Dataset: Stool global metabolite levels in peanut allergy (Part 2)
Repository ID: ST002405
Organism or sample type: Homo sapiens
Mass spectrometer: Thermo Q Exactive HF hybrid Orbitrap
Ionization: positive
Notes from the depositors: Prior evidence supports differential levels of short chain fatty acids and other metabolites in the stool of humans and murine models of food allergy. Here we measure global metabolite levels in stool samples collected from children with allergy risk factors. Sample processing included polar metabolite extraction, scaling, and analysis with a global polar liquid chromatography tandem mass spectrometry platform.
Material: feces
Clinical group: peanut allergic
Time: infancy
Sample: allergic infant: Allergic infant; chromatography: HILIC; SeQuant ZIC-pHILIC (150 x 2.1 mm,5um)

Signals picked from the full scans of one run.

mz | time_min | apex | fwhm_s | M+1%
276.1355 | 5.24 | 2.3e5 | 27 | -
110.0715 | 5.24 | 1.9e5 | 22 | -
98.0606 | 5.24 | 1.9e5 | 18 | -
282.1535 | 5.24 | 1.8e5 | 27 | -
215.1030 | 5.24 | 1.6e5 | 6 | -
244.1184 | 5.24 | 1.6e5 | 15 | -
249.1525 | 5.27 | 7.0e5 | 43 | -
202.1806 | 5.27 | 5.4e5 | 35 | -
304.1871 | 5.27 | 5.2e5 | 35 | -
234.1346 | 5.27 | 5.1e5 | 23 | -
128.0710 | 5.27 | 4.3e5 | 38 | -
388.1884 | 5.27 | 3.6e5 | 29 | 33
290.2105 | 5.27 | 3.2e5 | 30 | -
252.1093 | 5.27 | 3.0e5 | 13 | -
531.2682 | 5.27 | 2.8e5 | 16 | -
198.0766 | 5.27 | 2.5e5 | 24 | -
303.1436 | 5.27 | 2.3e5 | 29 | -
204.1236 | 5.27 | 2.1e5 | 16 | -
195.0658 | 5.27 | 2.1e5 | 12 | -
300.1909 | 5.27 | 1.8e5 | 40 | -
376.1233 | 5.27 | 1.8e5 | 22 | -
300.1538 | 5.27 | 1.6e5 | 8 | -
358.1124 | 5.27 | 1.5e5 | 15 | -
361.1701 | 5.27 | 1.5e5 | 28 | -
125.0713 | 5.30 | 6.4e5 | 25 | -
255.0709 | 5.30 | 4.8e5 | 26 | -
474.2443 | 5.30 | 3.9e5 | 35 | -
308.1731 | 5.30 | 2.9e5 | 29 | -
258.1445 | 5.30 | 2.7e5 | 19 | -
466.2442 | 5.30 | 2.5e5 | 16 | -
475.2214 | 5.30 | 2.4e5 | 36 | -
522.2484 | 5.30 | 2.4e5 | 38 | -
272.1252 | 5.30 | 2.4e5 | 19 | -
394.1323 | 5.30 | 2.2e5 | 30 | -
167.0819 | 5.30 | 1.5e5 | 20 | -
317.1754 | 5.30 | 1.5e5 | 19 | -
255.2176 | 5.32 | 3.8e5 | 20 | -
414.2371 | 5.32 | 2.9e5 | 20 | 18
240.1233 | 5.32 | 2.9e5 | 35 | -
135.1022 | 5.32 | 2.2e5 | 27 | -
